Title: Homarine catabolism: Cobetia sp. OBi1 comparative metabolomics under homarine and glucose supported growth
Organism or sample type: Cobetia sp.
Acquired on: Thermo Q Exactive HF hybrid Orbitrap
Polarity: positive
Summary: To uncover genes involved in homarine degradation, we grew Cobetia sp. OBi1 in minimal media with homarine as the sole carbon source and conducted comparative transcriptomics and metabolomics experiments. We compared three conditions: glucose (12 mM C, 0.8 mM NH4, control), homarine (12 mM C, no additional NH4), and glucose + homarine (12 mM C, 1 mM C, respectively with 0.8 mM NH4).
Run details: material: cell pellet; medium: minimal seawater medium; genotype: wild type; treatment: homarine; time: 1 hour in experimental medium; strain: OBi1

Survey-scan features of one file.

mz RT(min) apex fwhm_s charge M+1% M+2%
167.107 18.32 7.6e3 37 - - -
152.949 18.32 7.0e3 7 - - -
492.324 18.32 6.9e3 34 - - -
151.097 18.34 6.9e3 43 - - -
216.979 18.35 1.2e4 86 - - -
226.904 18.35 7.8e3 53 - - -
343.295 18.35 6.8e3 17 - - -
230.916 18.37 2.7e4 136 - - -
284.197 18.37 7.6e3 56 - - -
224.100 18.37 7.5e3 27 - - -
129.957 18.39 8.4e3 38 - - -
114.055 18.39 7.4e3 57 - - -
183.018 18.41 7.9e3 50 - - -
170.027 18.42 7.4e3 46 - - -
224.908 18.46 1.2e4 121 - - -
317.078 18.55 7.3e3 48 - - -
156.102 18.55 7.3e3 39 - - -
128.082 18.57 8.7e3 77 - - -
149.117 18.58 9.8e3 109 - - -
80.948 18.60 9.4e3 26 - - -
222.911 18.60 8.8e3 14 - - -
143.082 18.62 2.2e4 16 - - -
183.965 18.62 1.7e4 17 - - -
161.092 18.62 1.5e4 10 - - -
159.076 18.62 1.3e4 11 - - -
196.108 18.62 1.3e4 14 - - -
204.913 18.62 1.1e4 19 - - -
162.076 18.62 1.0e4 9 - - -
262.888 18.62 8.3e3 10 - - -
104.107 18.62 7.9e3 55 - - -
150.091 18.64 8.1e3 96 - - -
212.212 18.64 7.5e3 10 - - -
183.018 18.64 7.3e3 14 - - -
256.263 18.64 7.1e3 17 - - -
198.017 18.66 1.5e4 39 - - -
73.085 18.67 8.5e3 76 - - -
97.051 18.67 6.9e3 12 - - -
106.065 18.69 7.4e3 52 - - -
117.139 18.74 8.0e3 19 - - -
343.296 18.74 7.2e3 16 - - -
171.138 18.74 7.1e3 31 - - -
145.097 18.83 7.0e3 29 - - -
128.082 18.85 7.5e3 27 - - -
197.101 18.88 2.2e4 28 - - -
61.061 18.88 9.6e3 54 - - -
126.055 18.88 7.8e3 100 - - -
95.044 18.88 7.1e3 20 - - -
75.076 18.90 7.7e3 28 - - -
184.130 18.92 6.8e4 29 - - -
219.083 18.92 1.2e4 28 - - -
130.098 18.92 1.1e4 45 - - -
158.092 18.92 8.3e3 22 - - -
122.111 18.92 7.6e3 14 - - -
139.075 18.93 7.3e3 22 - - -
65.020 18.97 9.5e3 10 - - -
187.978 18.97 6.8e3 21 - - -
206.106 18.98 8.4e3 11 - - -
226.999 18.98 7.7e3 91 - - -
131.082 18.98 7.7e3 93 - - -
228.232 19.00 9.0e3 91 - - -
245.065 19.00 8.5e3 21 - - -
113.060 19.00 8.0e3 17 - - -
106.065 19.00 7.6e3 27 - - -
431.014 19.02 9.5e3 41 - - -
229.117 19.02 9.2e3 24 - - -
147.977 19.02 7.6e3 24 - - -
178.058 19.02 7.4e3 67 - - -
122.060 19.02 7.3e3 12 - - -
229.091 19.04 6.7e4 27 - - -
138.105 19.04 5.7e4 28 - - -
167.104 19.04 3.2e4 28 - - -
248.123 19.04 2.6e4 26 - - -
247.089 19.04 2.2e4 27 - - -
223.083 19.04 1.1e4 30 - - -
224.100 19.04 8.4e3 17 - - -
251.073 19.04 8.1e3 7 - - -
180.904 19.04 7.8e3 27 - - -
134.096 19.04 7.2e3 31 - - -
264.101 19.04 7.0e3 10 - - -
122.085 19.05 3.7e4 31 - - -
287.082 19.05 1.1e4 27 - - -
176.116 19.05 1.1e4 29 - - -
108.056 19.05 7.4e3 54 - - -
447.925 19.05 7.0e3 13 - - -
139.050 19.07 8.3e3 17 - - -
420.332 19.07 7.2e3 18 - - -
216.979 19.07 6.9e3 17 - - -
269.084 19.09 1.3e4 28 - - -
246.243 19.09 7.4e3 53 - - -
100.025 19.10 7.7e3 19 - - -
250.051 19.10 7.5e3 14 - - -
273.960 19.10 7.2e3 10 - - -
61.068 19.10 6.9e3 11 - - -
60.067 19.12 1.2e4 98 - - -
174.113 19.12 8.7e3 215 - - -
252.940 19.12 8.3e3 92 - - -
179.011 19.12 7.7e3 21 - - -
156.138 19.12 7.2e3 16 - - -
392.288 19.14 9.6e3 105 - - -
222.921 19.14 7.8e3 88 - - -
242.999 19.16 8.2e3 144 - - -
151.097 19.17 8.1e3 54 - - -
469.938 19.22 8.7e3 15 - - -
382.877 19.22 7.5e3 53 - - -
165.030 19.22 7.4e3 61 - - -
126.092 19.22 7.0e3 10 - - -
136.087 19.24 7.3e3 36 - - -
220.133 19.24 6.9e3 10 - - -
179.035 19.26 1.3e4 100 - - -
397.974 19.28 8.4e3 66 - - -
85.040 19.29 8.4e3 119 - - -
250.941 19.35 1.3e4 82 - - -
140.126 19.35 7.5e3 10 - - -
240.143 19.36 7.2e3 10 - - -
204.914 19.41 7.3e3 7 - - -
401.887 19.45 7.5e3 9 - - -
147.977 19.45 7.3e3 13 - - -
422.868 19.45 7.2e3 15 - - -
143.082 19.47 2.7e4 6 - - -
244.024 19.47 1.2e4 56 - - -
222.911 19.47 8.5e3 23 - - -
198.017 19.47 8.1e3 64 - - -
71.050 19.49 7.7e3 148 - - -
111.081 19.49 7.5e3 16 - - -
134.096 19.49 7.0e3 24 - - -
66.034 19.49 6.9e3 27 - - -
183.078 19.50 7.8e3 68 - - -
273.254 19.52 7.5e3 18 - - -
130.050 19.52 7.0e3 52 - - -
209.154 19.52 6.9e3 34 - - -
106.065 19.56 7.0e3 18 - - -
119.084 19.56 6.9e3 26 - - -
224.908 19.68 7.9e3 23 - - -
232.912 19.72 7.3e3 24 - - -
311.945 19.73 7.5e3 22 - - -
402.884 19.75 8.7e3 34 - - -
113.060 19.75 7.4e3 30 - - -
130.958 19.75 6.9e3 24 - - -
234.134 19.77 7.6e3 47 - - -
101.060 19.79 6.9e3 35 - - -
397.974 19.80 7.0e3 25 - - -
183.078 19.82 8.3e3 16 - - -
220.133 19.84 7.8e3 33 - - -
140.126 19.87 7.1e3 49 - - -
179.054 19.89 6.9e3 17 - - -
165.063 19.91 7.8e3 48 - - -
96.056 19.98 5.9e4 17 - - -
212.074 19.98 4.8e4 22 - - -
85.051 19.98 2.4e4 14 - - -
107.061 19.98 2.2e4 12 - - -
144.081 19.98 1.9e4 12 - - -
97.051 19.98 1.4e4 14 - - -
134.096 19.98 1.0e4 18 - - -
316.044 19.98 9.5e3 79 - - -
108.056 19.98 9.4e3 57 - - -
277.098 19.98 9.1e3 40 - - -
99.067 19.98 8.9e3 21 - - -
77.039 19.98 8.8e3 100 - - -
126.091 19.98 8.5e3 24 - - -
179.064 19.98 8.3e3 25 - - -
392.288 19.98 8.2e3 20 - - -
73.065 19.98 7.0e3 19 - - -
151.097 19.98 7.0e3 8 - - -
120.056 20.00 3.4e4 16 - - -
106.065 20.00 1.5e4 15 - - -
120.081 20.00 1.2e4 14 - - -
70.041 20.00 1.0e4 24 - - -
422.868 20.00 8.2e3 18 - - -
108.045 20.00 7.8e3 15 - - -
478.865 20.00 7.0e3 19 - - -
148.112 20.01 1.1e4 128 - - -
139.050 20.03 8.2e3 50 - - -
202.964 20.05 7.4e3 25 - - -
158.096 20.07 7.7e3 104 - - -
117.139 20.07 7.2e3 26 - - -
300.943 20.08 7.4e3 25 - - -
496.871 20.08 7.1e3 5 - - -
268.893 20.10 8.6e3 45 - - -
159.030 20.10 7.2e3 17 - - -
128.082 20.10 6.9e3 14 - - -
122.060 20.12 9.0e3 31 - - -
401.887 20.13 7.9e3 44 - - -
95.044 20.19 6.9e3 25 - - -
219.983 20.26 9.6e3 66 - - -
226.904 20.26 7.6e3 31 - - -
468.855 20.26 6.9e3 7 - - -
178.058 20.31 7.5e3 36 - - -
113.060 20.36 7.6e3 31 - - -
496.871 20.38 6.9e3 14 - - -
176.962 20.41 7.8e3 49 - - -
261.947 20.41 7.0e3 6 - - -
240.142 20.41 7.0e3 13 - - -
165.063 20.41 6.9e3 25 - - -
166.966 20.41 6.9e3 9 - - -
126.092 20.43 7.0e3 28 - - -
402.883 20.45 8.7e3 15 - - -
98.985 20.45 8.5e3 83 - - -
130.050 20.45 7.2e3 18 - - -
343.296 20.46 7.2e3 41 - - -
252.940 20.50 7.0e3 12 - - -
